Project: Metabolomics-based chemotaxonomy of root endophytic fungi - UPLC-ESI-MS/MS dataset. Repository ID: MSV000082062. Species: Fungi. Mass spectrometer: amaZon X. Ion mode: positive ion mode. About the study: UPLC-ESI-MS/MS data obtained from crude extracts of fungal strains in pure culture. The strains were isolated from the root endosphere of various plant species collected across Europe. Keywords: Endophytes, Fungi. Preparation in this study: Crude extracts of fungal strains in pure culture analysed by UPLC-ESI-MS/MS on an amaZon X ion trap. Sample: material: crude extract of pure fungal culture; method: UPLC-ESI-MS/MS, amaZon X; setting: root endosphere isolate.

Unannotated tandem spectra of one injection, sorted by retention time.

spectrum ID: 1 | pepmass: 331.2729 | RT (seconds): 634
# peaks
(119.0958) 6
(141.0853) 6
(145.0914) 5
(147.1460) 8
(159.0835) 4
(183.0614) 4
(187.1126) 21
(189.1343) 16
(191.1293) 4
(198.9815) 4
(201.0933) 8
(203.1844) 16
(211.0847) 5
(213.1879) 5
(221.0443) 15
(233.0976) 4
(237.0996) 8
(241.0832) 8
(247.0595) 6
(253.1039) 5
(257.1310) 7
(261.0907) 4
(267.2240) 4
(271.1424) 5
(274.0296) 4
(275.1491) 11
(275.9619) 7
(277.1360) 10
(285.3053) 5
(293.1514) 9
(295.1854) 53
(296.3549) 11
(311.1779) 40
(312.1370) 13
(313.1802) 100
(314.1981) 12

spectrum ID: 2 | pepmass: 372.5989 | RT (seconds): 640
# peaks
(116.1108) 72
(117.1219) 4
(247.1349) 2
(252.0844) 1
(256.1781) 1
(265.3295) 1
(266.1759) 3
(268.2407) 2
(270.2408) 1
(282.2447) 40
(283.1186) 3
(283.2875) 4
(284.1779) 2
(299.3448) 1
(299.8341) 2
(300.2747) 100
(301.2419) 29
(302.1471) 1
(310.2096) 1
(336.3876) 2
(354.3244) 24
(355.2619) 5
(355.8999) 1

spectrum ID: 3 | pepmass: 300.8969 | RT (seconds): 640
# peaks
(109.1395) 4
(111.0004) 2
(121.1326) 4
(125.1638) 1
(134.0849) 1
(135.1054) 2
(137.0620) 4
(150.9977) 2
(158.0843) 2
(165.1406) 3
(170.9687) 1
(181.0218) 1
(210.8658) 1
(213.1465) 1
(238.1523) 1
(240.2770) 5
(245.1289) 2
(246.3027) 1
(247.2720) 4
(252.1484) 1
(253.2564) 2
(254.2267) 10
(263.2404) 1
(264.2587) 13
(265.2010) 4
(270.2445) 53
(271.2538) 15
(282.2439) 100
(283.2721) 25
(284.2087) 1

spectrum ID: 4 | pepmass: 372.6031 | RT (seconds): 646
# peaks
(116.1136) 80
(117.1543) 10
(123.1467) 2
(164.0218) 1
(190.0845) 2
(227.0807) 3
(229.1155) 2
(231.2333) 2
(260.2421) 1
(265.2183) 6
(270.3043) 4
(271.2422) 2
(282.2713) 39
(283.2743) 49
(284.2589) 11
(285.3110) 1
(295.1383) 2
(298.2794) 1
(298.9905) 1
(300.2816) 100
(300.8859) 2
(301.2474) 17
(301.3649) 4
(306.3001) 2
(310.2883) 7
(327.2369) 4
(328.3983) 2
(335.2093) 1
(336.3727) 7
(337.2707) 2
(339.0219) 2
(341.2407) 1
(353.2933) 3
(354.3077) 41
(355.3097) 11
(363.7113) 2

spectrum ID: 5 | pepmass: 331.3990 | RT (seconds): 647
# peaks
(109.0937) 5
(121.1087) 2
(135.1566) 2
(145.0367) 3
(147.1055) 3
(149.1268) 3
(159.1484) 3
(161.0802) 3
(185.1087) 2
(187.1075) 6
(189.1461) 17
(190.1031) 3
(191.1553) 10
(197.1310) 3
(199.1039) 2
(201.1760) 3
(203.0927) 3
(205.1726) 2
(213.1352) 3
(221.0857) 10
(223.0984) 3
(225.1585) 2
(235.1603) 2
(239.1835) 3
(249.1374) 3
(253.1341) 10
(257.1285) 2
(267.2165) 4
(271.1845) 2
(275.0786) 3
(277.1755) 10
(285.2394) 3
(295.1699) 66
(296.1782) 11
(313.1844) 100
(314.1863) 18

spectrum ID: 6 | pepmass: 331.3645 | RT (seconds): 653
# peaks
(107.1273) 3
(109.1141) 5
(135.1489) 3
(147.0959) 5
(149.0457) 3
(161.0552) 4
(167.1047) 3
(185.1298) 4
(187.1011) 5
(189.1252) 19
(190.0752) 3
(191.1324) 12
(199.1819) 3
(201.1078) 5
(203.1629) 5
(211.1964) 3
(215.1974) 3
(221.0857) 7
(223.1235) 7
(225.1120) 2
(235.1095) 4
(239.0891) 3
(243.1407) 3
(249.0484) 2
(253.1030) 7
(257.1796) 5
(267.1155) 7
(271.2520) 3
(275.1499) 4
(277.1794) 8
(278.1824) 3
(285.2645) 3
(295.1679) 60
(296.1697) 20
(313.1643) 100
(314.1859) 19

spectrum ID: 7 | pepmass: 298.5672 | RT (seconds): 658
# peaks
(102.1142) 2
(109.0801) 2
(111.0753) 3
(123.1154) 3
(131.0832) 4
(137.1780) 6
(139.1145) 2
(149.1150) 2
(153.0713) 5
(175.0533) 6
(183.1018) 84
(189.1155) 2
(214.0537) 4
(215.1157) 2
(216.9601) 9
(225.1465) 6
(226.9895) 2
(235.1142) 1
(236.1782) 4
(237.1157) 5
(239.3033) 3
(241.1776) 2
(244.0533) 6
(251.0842) 3
(261.1435) 12
(261.8656) 6
(262.1310) 3
(268.2484) 3
(270.3009) 2
(278.2650) 6
(279.2103) 100
(280.2228) 24
(280.7182) 4
(282.3025) 2

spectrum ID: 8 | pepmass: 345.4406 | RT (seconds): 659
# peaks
(121.0993) 6
(133.1680) 6
(149.0758) 7
(161.0599) 5
(173.1155) 8
(177.1053) 5
(185.1582) 6
(187.1093) 10
(189.1206) 17
(191.1553) 15
(195.1048) 7
(199.0717) 6
(201.1055) 7
(203.1113) 7
(205.0569) 8
(213.2311) 6
(225.0921) 14
(235.1277) 22
(237.0836) 16
(239.1852) 12
(243.1505) 5
(253.1058) 6
(263.1616) 7
(267.2128) 12
(271.0577) 6
(272.2469) 5
(277.1635) 15
(285.1840) 8
(295.1583) 96
(296.2088) 22
(299.2589) 5
(309.1690) 8
(313.1666) 46
(314.1202) 8
(327.2094) 100
(328.2256) 25

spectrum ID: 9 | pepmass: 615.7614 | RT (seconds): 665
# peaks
(201.1660) 20
(393.0905) 16
(394.0258) 5
(421.0495) 29
(422.0967) 8
(423.0528) 5
(435.0808) 12
(436.1536) 5
(439.0442) 3
(441.0478) 6
(451.1569) 4
(453.1025) 100
(454.0951) 25
(455.0566) 5
(461.1373) 6
(467.1471) 6
(479.0954) 66
(480.0758) 17
(481.1074) 10
(489.2448) 4
(507.1716) 5
(517.1722) 5
(518.1008) 5
(521.1790) 4
(533.1107) 17
(534.1545) 3
(535.1074) 4
(561.1643) 14
(562.1623) 6
(573.1191) 10
(579.1519) 26
(580.1855) 10
(581.1390) 4
(597.1588) 82
(598.1248) 25
(599.1213) 7

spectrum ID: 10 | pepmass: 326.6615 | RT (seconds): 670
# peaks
(131.0220) 1
(184.2302) 10
(186.1954) 100
(233.1601) 2
(239.1436) 3
(249.0218) 2
(267.0528) 1
(281.9905) 1
(284.1692) 2
(295.0362) 1
(307.2541) 1

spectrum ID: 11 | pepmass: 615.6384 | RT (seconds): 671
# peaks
(201.1668) 16
(321.1366) 5
(337.0223) 4
(365.0518) 8
(381.0334) 5
(393.0653) 13
(394.0695) 9
(397.1215) 6
(421.0452) 18
(421.9809) 7
(435.0399) 15
(441.0942) 6
(453.0811) 100
(454.0754) 12
(461.0524) 8
(467.1874) 5
(479.0872) 41
(480.0254) 12
(481.1394) 5
(507.1874) 7
(515.1917) 6
(517.1274) 6
(533.1652) 12
(555.2122) 5
(557.0935) 4
(559.1599) 7
(561.2007) 10
(562.2283) 7
(573.1732) 7
(579.1749) 32
(580.1392) 8
(581.1562) 13
(596.2245) 9
(597.1715) 89
(598.2024) 34
(599.1848) 42

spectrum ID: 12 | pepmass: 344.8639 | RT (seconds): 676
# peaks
(145.1011) 8
(155.0438) 6
(157.1095) 6
(161.1406) 7
(187.1226) 11
(189.1685) 20
(191.1870) 15
(197.1395) 6
(201.1464) 12
(203.1224) 10
(205.1223) 7
(211.1601) 7
(225.1007) 10
(227.1840) 6
(229.1645) 9
(235.1415) 12
(237.1346) 18
(239.1387) 9
(243.1745) 7
(253.1622) 9
(267.1899) 15
(271.1783) 7
(277.2093) 19
(283.1880) 6
(285.1947) 11
(289.1393) 7
(295.1676) 100
(296.2101) 18
(307.2065) 8
(309.1509) 8
(313.1769) 56
(314.2407) 9
(325.2263) 58
(326.2314) 14
(327.1899) 99
(328.1833) 18

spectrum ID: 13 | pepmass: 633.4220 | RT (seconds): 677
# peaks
(201.1572) 6
(203.1309) 10
(339.0944) 8
(343.1404) 5
(367.1540) 6
(379.0488) 5
(395.0490) 10
(397.1129) 5
(407.0703) 4
(409.0671) 16
(413.1387) 6
(425.0757) 10
(427.0933) 7
(443.0273) 7
(444.1251) 5
(453.0311) 8
(454.1269) 4
(479.0844) 4
(489.1067) 10
(513.2356) 5
(551.2759) 24
(552.2679) 30
(553.2717) 22
(561.2297) 5
(569.1874) 7
(579.1689) 18
(580.2494) 10
(596.1774) 6
(597.1952) 73
(598.1609) 24
(599.1162) 6
(613.1497) 5
(614.2787) 10
(615.1509) 100
(616.1598) 34
(617.2559) 11

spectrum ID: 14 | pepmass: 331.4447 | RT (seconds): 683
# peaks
(119.1446) 2
(133.1506) 2
(145.1430) 4
(147.0797) 3
(149.1638) 4
(161.1121) 4
(167.0903) 3
(172.1104) 2
(185.1516) 3
(187.0866) 6
(188.0781) 2
(189.1461) 15
(190.2269) 3
(191.1294) 8
(197.1128) 2
(201.1493) 9
(202.1090) 2
(203.1422) 9
(204.2465) 2
(211.0248) 2
(221.1218) 7
(223.0836) 4
(225.1477) 2
(235.0936) 4
(239.1079) 3
(249.1650) 2
(253.1952) 3
(267.2139) 6
(275.1064) 2
(277.1547) 5
(278.1736) 3
(285.2428) 5
(295.1644) 63
(296.1806) 15
(313.1827) 100
(314.1526) 21

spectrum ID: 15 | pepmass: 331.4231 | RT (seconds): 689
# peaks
(107.1398) 2
(119.0556) 2
(121.1014) 2
(135.1339) 3
(145.0243) 2
(147.1108) 3
(157.0751) 3
(161.1159) 4
(163.1415) 2
(169.1144) 2
(171.0300) 2
(185.1443) 3
(187.1146) 6
(188.1147) 2
(189.1804) 12
(191.1701) 6
(199.1561) 2
(201.1376) 7
(203.1902) 9
(205.1250) 3
(221.0990) 5
(223.1348) 4
(225.1265) 4
(235.1258) 2
(237.0851) 2
(239.0964) 4
(249.0494) 2
(253.1384) 5
(267.2000) 5
(275.1382) 4
(277.1334) 6
(285.1641) 4
(295.1813) 47
(296.2073) 12
(313.1839) 100
(314.2087) 21

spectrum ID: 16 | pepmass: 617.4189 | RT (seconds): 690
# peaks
(201.1043) 8
(202.2234) 8
(203.1234) 27
(311.2152) 9
(313.2060) 8
(326.1385) 5
(344.9386) 5
(353.0068) 12
(378.0022) 5
(379.0531) 7
(380.9534) 9
(392.9602) 9
(397.0905) 23
(398.0253) 5
(399.0801) 8
(409.0649) 8
(410.1403) 5
(413.9492) 6
(415.0430) 26
(427.0359) 5
(460.1489) 5
(489.0919) 5
(492.0218) 5
(499.3422) 9
(545.1296) 10
(563.1003) 21
(564.1189) 7
(580.1938) 6
(581.1517) 39
(582.1220) 9
(583.1540) 20
(585.1264) 5
(598.2383) 20
(599.1929) 100
(600.1703) 24
(601.2262) 23

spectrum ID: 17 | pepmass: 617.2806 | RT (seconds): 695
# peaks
(201.1174) 14
(203.1245) 23
(273.0536) 7
(287.0375) 9
(311.1498) 8
(327.1686) 11
(353.0602) 11
(379.0601) 12
(381.0534) 14
(394.9887) 7
(397.0284) 16
(409.0373) 16
(411.0600) 17
(415.0396) 13
(485.1404) 8
(489.1898) 8
(499.2646) 15
(513.1896) 8
(553.1808) 13
(554.2295) 8
(561.1113) 7
(563.1821) 17
(571.1868) 11
(571.3536) 8
(573.2432) 8
(579.2114) 12
(580.1852) 11
(581.2310) 45
(582.1486) 22
(583.2044) 8
(597.1207) 50
(597.2557) 10
(598.1611) 64
(599.1547) 100
(600.1550) 25
(601.3013) 9

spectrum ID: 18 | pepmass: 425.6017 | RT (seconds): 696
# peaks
(175.0046) 1
(207.0278) 2
(213.0981) 1
(225.2187) 1
(227.1843) 2
(239.1306) 2
(261.1385) 1
(265.1964) 2
(281.0992) 9
(283.1227) 3
(295.1097) 2
(309.0435) 2
(311.0601) 2
(318.2224) 1
(319.1382) 1
(336.3091) 4
(337.2404) 1
(339.2427) 1
(351.0818) 1
(354.3377) 5
(355.2790) 2
(365.1709) 100
(366.1762) 25
(367.1025) 1
(369.0464) 2
(379.3481) 1
(383.0914) 2
(389.2423) 3
(391.2522) 2
(394.1011) 2
(401.8668) 2
(406.1651) 3
(407.2813) 12
(408.2928) 6
(409.2385) 3
(416.3060) 1

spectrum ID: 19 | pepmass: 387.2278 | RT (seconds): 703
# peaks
(121.1558) 17
(147.0628) 13
(148.9628) 20
(163.1053) 26
(177.1108) 15
(187.1137) 20
(189.1467) 15
(195.0985) 18
(243.1820) 20
(245.1126) 15
(284.2870) 14
(285.2039) 32
(299.2087) 32
(299.7478) 14
(309.1541) 13
(309.2843) 11
(313.1779) 24
(314.2552) 13
(317.0324) 15
(323.1428) 33
(324.3398) 34
(339.2875) 21
(341.2392) 71
(342.2182) 12
(343.0546) 13
(344.9668) 11
(349.2131) 12
(351.1851) 18
(353.1685) 25
(358.2605) 12
(359.1911) 24
(367.2574) 100
(368.2450) 43
(369.1571) 71
(371.3824) 11
(385.3099) 28

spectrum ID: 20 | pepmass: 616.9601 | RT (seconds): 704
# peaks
(201.1926) 9
(203.1993) 16
(204.1604) 8
(273.0740) 9
(293.1378) 10
(310.1651) 8
(324.9937) 9
(351.0568) 9
(367.0006) 18
(379.0423) 10
(383.0942) 9
(395.0840) 12
(397.0721) 35
(409.0990) 36
(415.1970) 13
(416.2386) 17
(427.1039) 8
(437.1721) 18
(445.2040) 8
(453.1688) 13
(463.2691) 9
(499.3580) 8
(539.1104) 10
(545.2120) 8
(553.2418) 21
(563.3027) 8
(579.2754) 11
(581.1725) 68
(582.0748) 14
(582.2902) 12
(583.2177) 93
(584.2650) 35
(597.1656) 98
(598.2234) 49
(599.1898) 100
(600.2123) 44

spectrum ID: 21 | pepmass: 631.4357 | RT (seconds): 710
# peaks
(217.1142) 4
(351.0601) 2
(361.0908) 2
(375.0055) 3
(393.0127) 3
(421.0180) 5
(435.0960) 6
(441.0986) 2
(453.1000) 10
(454.0627) 4
(479.0858) 10
(480.1340) 2
(499.1341) 2
(515.1514) 3
(519.1301) 4
(529.0772) 2
(553.1010) 3
(554.3267) 2
(555.0906) 11
(559.2306) 3
(567.2057) 2
(573.0859) 6
(574.1282) 3
(577.2335) 5
(578.2260) 2
(586.1120) 2
(593.5881) 4
(595.1171) 32
(596.1039) 12
(597.1747) 4
(599.1666) 3
(612.1415) 9
(612.5587) 5
(613.1490) 100
(614.1223) 32
(615.1378) 10

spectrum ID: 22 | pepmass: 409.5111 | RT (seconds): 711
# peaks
(173.1128) 6
(195.1264) 9
(213.1777) 19
(223.1543) 7
(227.1085) 5
(228.9851) 7
(237.1686) 8
(249.1766) 5
(251.1361) 9
(256.9875) 5
(263.0862) 7
(264.1655) 5
(265.1816) 11
(266.0506) 8
(267.1133) 59
(268.1503) 19
(283.0928) 7
(285.0589) 5
(295.1858) 13
(303.2239) 5
(307.1175) 6
(309.1520) 25
(310.2832) 5
(321.1736) 21
(322.1439) 9
(334.1010) 100
(335.1416) 77
(336.1479) 16
(352.1497) 6
(378.1212) 45
(379.0868) 10
(381.2065) 5
(383.1638) 9
(390.3223) 10
(391.1913) 28
(392.2630) 15

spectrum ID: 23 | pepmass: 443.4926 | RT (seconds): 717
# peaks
(146.9804) 7
(189.0616) 6
(204.9919) 6
(227.0378) 5
(227.1983) 5
(261.0932) 30
(285.1492) 12
(286.2407) 5
(286.8969) 5
(290.1285) 6
(298.3655) 7
(299.3356) 5
(311.2747) 100
(312.2228) 7
(325.2245) 5
(327.3710) 7
(329.0786) 7
(330.9955) 6
(345.0620) 8
(356.2041) 5
(369.1971) 7
(378.1469) 6
(397.3207) 11
(407.2069) 14
(408.3241) 6
(409.2731) 27
(410.3315) 5
(414.1499) 7
(414.9776) 6
(424.0868) 11
(424.3306) 11
(425.1383) 17
(425.3704) 7
(426.0639) 44
(427.1283) 21
(429.0891) 18

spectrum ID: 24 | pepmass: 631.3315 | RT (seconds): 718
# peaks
(203.1259) 8
(273.1131) 9
(279.1520) 7
(301.0039) 8
(319.2010) 10
(332.1132) 9
(341.1156) 8
(343.2213) 10
(409.0386) 7
(425.0812) 7
(439.0762) 10
(442.0108) 7
(471.2523) 7
(503.1189) 7
(531.3608) 7
(579.2258) 9
(581.1630) 7
(583.1957) 13
(584.2833) 7
(585.2627) 9
(593.3059) 8
(593.9128) 7
(594.1753) 7
(595.1203) 24
(597.1144) 14
(598.1714) 11
(599.1707) 13
(602.1890) 8
(611.2335) 23
(611.4703) 15
(612.2502) 37
(613.1682) 100
(613.5920) 9
(614.2234) 30
(615.3279) 11
(621.6052) 10

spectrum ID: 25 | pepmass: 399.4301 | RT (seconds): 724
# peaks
(148.9805) 2
(199.8969) 1
(208.9994) 100
(210.0573) 11
(211.0371) 1
(217.1390) 2
(258.2691) 1
(299.2399) 1
(299.9585) 1
(311.2564) 6
(341.3343) 1
(345.2835) 2
(346.1487) 1
(352.1724) 2
(356.1245) 2
(366.2095) 1
(367.1695) 14
(368.1489) 5
(369.1192) 1
(370.2397) 1
(372.1386) 1
(376.0218) 1
(380.0639) 2
(381.2698) 3
(382.2229) 2
(383.1026) 1

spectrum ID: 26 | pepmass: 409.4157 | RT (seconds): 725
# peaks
(167.0403) 2
(169.0742) 3
(171.0255) 4
(173.0826) 8
(184.0055) 2
(193.0510) 4
(195.0655) 5
(199.0337) 2
(207.1444) 6
(211.1356) 4
(213.1052) 5
(214.0654) 5
(222.0860) 2
(225.1026) 6
(239.0569) 3
(249.1665) 7
(251.1054) 3
(253.1654) 4
(255.1913) 2
(266.1635) 3
(267.1451) 100
(268.1410) 48
(269.1166) 7
(270.1998) 4
(281.1172) 4
(295.1671) 2
(296.2816) 2
(303.1456) 3
(307.1023) 7
(309.1952) 2
(321.2457) 4
(363.2679) 4
(365.1221) 3
(390.2185) 3
(391.3024) 20
(392.2412) 5

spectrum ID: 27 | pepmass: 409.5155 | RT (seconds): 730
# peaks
(162.1136) 8
(171.0316) 6
(173.1364) 7
(190.0554) 6
(211.0839) 11
(223.0797) 8
(225.0863) 6
(239.1294) 6
(251.1640) 8
(265.1317) 8
(267.1140) 100
(268.1310) 52
(269.1355) 20
(283.1390) 14
(287.0208) 7
(293.2239) 8
(294.1659) 8
(295.1945) 8
(297.1934) 6
(307.2477) 11
(309.1993) 7
(321.2261) 8
(322.1966) 8
(325.1972) 14
(334.1409) 6
(335.1647) 9
(339.2960) 7
(363.1740) 6
(367.2167) 6
(373.1969) 9
(381.2953) 10
(386.2759) 7
(390.2051) 10
(391.2654) 57
(392.2758) 10
(393.2396) 11

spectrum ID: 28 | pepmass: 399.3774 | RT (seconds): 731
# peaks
(119.0381) 8
(162.1156) 10
(189.0531) 6
(209.0459) 100
(210.0914) 12
(217.0492) 19
(230.9967) 6
(239.1784) 8
(257.2343) 10
(261.1154) 8
(272.2414) 6
(285.1018) 5
(285.3051) 10
(286.9904) 22
(298.2093) 7
(300.2874) 11
(304.9905) 5
(311.3497) 12
(315.2763) 6
(328.1175) 6
(338.9620) 6
(341.2682) 7
(343.1767) 6
(350.3871) 6
(352.2429) 6
(357.8033) 5
(361.1471) 5
(363.2885) 8
(367.1991) 9
(378.4355) 10
(379.1146) 11
(380.2679) 12
(381.0218) 7
(381.4602) 16
(382.2265) 18
(388.3898) 8

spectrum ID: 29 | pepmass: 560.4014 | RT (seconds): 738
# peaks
(199.1129) 5
(239.1217) 10
(243.1234) 5
(263.2062) 5
(271.1766) 5
(283.1949) 5
(285.1273) 9
(313.2863) 5
(348.2601) 9
(349.3118) 9
(364.2829) 8
(375.2126) 8
(376.2682) 5
(381.2848) 16
(382.2577) 7
(383.2979) 17
(391.2635) 46
(392.2750) 13
(393.3044) 25
(394.2695) 6
(399.3241) 6
(400.2891) 5
(401.2755) 24
(402.2731) 13
(409.2590) 44
(410.2718) 20
(427.2879) 88
(428.0824) 6
(428.2932) 16
(482.2950) 7
(488.2979) 6
(516.2393) 8
(541.4321) 9
(542.2900) 100
(543.2134) 25
(549.6990) 5

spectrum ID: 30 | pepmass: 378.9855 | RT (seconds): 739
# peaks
(145.1019) 22
(155.1014) 14
(157.0877) 37
(158.0350) 14
(159.0766) 62
(159.9963) 15
(171.0930) 73
(172.0585) 12
(173.1078) 15
(183.0301) 21
(185.0907) 18
(195.0796) 22
(197.1326) 23
(198.1101) 10
(199.0849) 14
(201.1702) 16
(211.0815) 12
(213.1122) 10
(225.0975) 12
(237.1052) 14
(239.1529) 14
(251.1474) 44
(252.1645) 13
(253.1409) 100
(255.1312) 29
(283.2196) 16
(293.2158) 65
(294.1960) 22
(295.2321) 36
(296.1420) 11
(297.2153) 15
(307.1786) 25
(309.1137) 26
(323.3213) 12
(332.0908) 13
(367.0049) 10

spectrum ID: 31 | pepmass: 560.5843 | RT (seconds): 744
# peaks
(215.1122) 10
(271.0974) 10
(276.1955) 11
(304.1007) 10
(306.1242) 21
(308.0974) 50
(339.2015) 10
(348.3273) 12
(354.2927) 10
(367.2545) 10
(383.2687) 12
(391.2329) 18
(392.2447) 22
(393.2744) 28
(401.2953) 28
(409.2718) 23
(427.3459) 36
(428.2922) 14
(461.1689) 14
(468.9958) 10
(496.8997) 12
(498.2619) 16
(514.2117) 20
(524.9940) 23
(527.2640) 10
(530.9512) 31
(531.9448) 12
(538.7419) 16
(540.9474) 18
(541.4873) 12
(542.3131) 100
(543.0431) 37
(543.2659) 20
(543.4510) 13
(544.1141) 14
(544.3448) 18

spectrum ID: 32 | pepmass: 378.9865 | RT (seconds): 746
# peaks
(135.1087) 7
(143.1675) 7
(155.0544) 6
(157.0770) 45
(158.1658) 7
(159.0979) 37
(167.9907) 7
(171.1194) 64
(172.1139) 11
(175.0719) 6
(183.0534) 6
(195.0636) 18
(197.0996) 43
(198.1469) 9
(203.0654) 8
(209.0108) 18
(211.1564) 10
(213.2358) 6
(225.1243) 13
(239.1239) 16
(251.1604) 33
(253.1173) 42
(265.1085) 8
(283.2112) 14
(293.1935) 78
(294.2185) 22
(295.2253) 9
(307.2195) 20
(309.2868) 9
(319.2095) 8
(331.1543) 10
(332.2766) 14
(335.2456) 8
(341.1932) 9
(359.1562) 100
(360.2612) 19

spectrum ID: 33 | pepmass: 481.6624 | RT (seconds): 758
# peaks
(206.9905) 1
(224.9556) 1
(240.1157) 1
(283.1280) 2
(289.0573) 2
(310.0977) 1
(313.1767) 1
(355.1790) 100
(356.2122) 21
(356.9310) 1
(357.2320) 3
(388.1444) 4
(389.1285) 3
(406.4596) 1
(407.1741) 14
(408.2072) 3
(409.0723) 2
(409.3303) 2
(409.8953) 2
(413.3343) 2
(423.2784) 1
(424.0531) 3
(439.3967) 1
(445.1476) 2
(447.0218) 1
(449.1802) 2
(453.3590) 69
(459.4307) 1
(461.8792) 2
(462.1613) 8
(462.5508) 1
(463.2316) 11
(464.3600) 3
(465.0551) 2
(465.8399) 2
(470.4941) 1

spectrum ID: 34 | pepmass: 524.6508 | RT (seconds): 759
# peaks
(239.1169) 2
(240.0530) 3
(241.0894) 1
(313.2750) 100
(314.2626) 20
(315.2798) 2
(331.2798) 8
(331.7839) 1
(332.2177) 1
(333.3220) 1
(357.6963) 8
(358.2343) 11
(358.7331) 4
(359.2228) 71
(359.7209) 22
(360.2010) 27
(360.7054) 8
(361.1911) 2
(385.1125) 1
(387.2096) 8
(389.1170) 2
(390.1438) 1
(405.2076) 2
(461.3047) 2
(463.2845) 2
(479.1806) 7
(481.2268) 5
(508.0115) 2
(508.4744) 1
(512.0537) 2

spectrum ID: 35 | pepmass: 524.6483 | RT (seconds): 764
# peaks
(221.0703) 6
(240.8523) 6
(283.1730) 5
(284.9446) 8
(313.3140) 92
(314.3078) 16
(327.1729) 49
(328.1492) 6
(328.7874) 5
(331.1771) 14
(337.1821) 6
(338.3645) 6
(357.6794) 6
(358.2180) 22
(359.2017) 100
(359.6930) 23
(360.1984) 48
(360.6792) 14
(370.1785) 7
(371.0948) 6
(383.2723) 5
(423.1744) 6
(435.2472) 9
(463.1627) 9
(479.2072) 33
(485.4917) 5
(489.2353) 8
(491.1005) 7
(493.3343) 11
(494.1764) 5
(504.5917) 5
(505.2524) 15
(506.4066) 5
(507.2655) 18
(508.1248) 5
(508.5175) 62

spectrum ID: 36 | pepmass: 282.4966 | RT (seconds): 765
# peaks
(107.0509) 4
(111.0776) 12
(114.0963) 6
(121.1313) 7
(123.1442) 15
(125.1278) 7
(128.1076) 5
(135.1378) 8
(139.0695) 4
(149.1136) 16
(150.1522) 4
(151.0801) 4
(153.1301) 10
(163.1733) 12
(165.0816) 9
(167.1868) 6
(168.9913) 5
(177.1090) 9
(179.1325) 7
(181.1491) 7
(191.1689) 8
(193.0901) 4
(197.1355) 10
(198.1954) 4
(199.1435) 5
(212.2301) 5
(221.0746) 5
(221.2527) 7
(225.2141) 5
(245.1504) 18
(245.2984) 8
(247.2561) 96
(263.2242) 100
(264.2283) 13
(265.2185) 68
(266.2292) 5

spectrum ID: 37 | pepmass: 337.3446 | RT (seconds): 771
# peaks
(155.0163) 11
(168.9421) 12
(170.9444) 44
(174.9490) 10
(181.0851) 11
(184.9966) 40
(188.9404) 62
(196.9988) 12
(199.0114) 30
(203.0407) 18
(208.9950) 16
(210.9997) 29
(212.9938) 19
(222.9796) 21
(224.9874) 83
(226.0327) 17
(226.9571) 14
(228.9814) 27
(232.9892) 16
(235.0555) 16
(236.9305) 13
(238.9501) 100
(241.0048) 13
(242.9204) 11
(247.0206) 17
(249.1463) 13
(252.9994) 42
(254.9697) 16
(266.9978) 11
(278.9678) 14
(280.9960) 14
(293.0399) 15
(295.0378) 15
(319.2512) 11
(331.0969) 33
(333.1077) 21

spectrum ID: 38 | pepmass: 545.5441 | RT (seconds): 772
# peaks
(227.1191) 14
(244.9719) 24
(259.1076) 13
(275.0820) 23
(323.1263) 52
(334.1202) 10
(337.1447) 24
(349.1118) 35
(402.2193) 12
(417.2610) 11
(445.2081) 14
(451.1622) 12
(469.1633) 12
(471.2348) 11
(473.2703) 11
(483.1172) 28
(485.2105) 12
(489.1628) 18
(498.9980) 18
(500.1891) 15
(500.9890) 33
(507.9716) 22
(508.1541) 12
(509.0659) 13
(510.9543) 21
(512.2968) 12
(516.0533) 11
(525.4453) 21
(526.1174) 62
(526.5119) 20
(527.0415) 100
(527.4746) 34
(527.9889) 51
(528.3828) 25
(529.0660) 41
(529.4060) 22

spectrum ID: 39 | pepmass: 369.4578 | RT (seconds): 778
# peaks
(133.1032) 4
(135.0200) 4
(145.0699) 5
(161.2114) 3
(175.1930) 6
(177.0343) 5
(186.9906) 4
(205.1512) 4
(213.0727) 5
(228.0235) 4
(229.0677) 19
(233.0886) 4
(241.1522) 4
(269.1215) 4
(273.1150) 4
(295.2832) 6
(308.3611) 6
(313.1707) 11
(314.1632) 3
(321.2343) 8
(322.2067) 5
(323.2387) 39
(324.2308) 14
(325.1025) 7
(327.0516) 10
(333.1242) 6
(346.9259) 4
(347.2445) 3
(348.8344) 4
(349.2784) 7
(349.6990) 8
(350.2611) 19
(350.7166) 5
(351.2322) 100
(352.1754) 12
(352.3582) 6

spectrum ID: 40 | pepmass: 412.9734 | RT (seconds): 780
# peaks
(185.0384) 9
(188.0843) 7
(197.0853) 8
(217.0129) 9
(231.1708) 7
(245.0099) 6
(249.1926) 6
(255.1306) 10
(257.1432) 7
(267.1638) 16
(269.1700) 19
(277.1603) 6
(281.0748) 9
(283.0638) 8
(284.1640) 10
(285.1395) 31
(286.1512) 6
(287.1271) 16
(299.1266) 11
(309.1944) 9
(311.2671) 9
(313.1673) 7
(323.1724) 10
(325.1351) 6
(327.1471) 13
(342.1830) 8
(353.2577) 10
(354.1959) 9
(355.2351) 8
(375.3015) 8
(383.3485) 34
(384.1949) 10
(393.2929) 100
(394.3576) 60
(395.2865) 27
(396.3149) 12
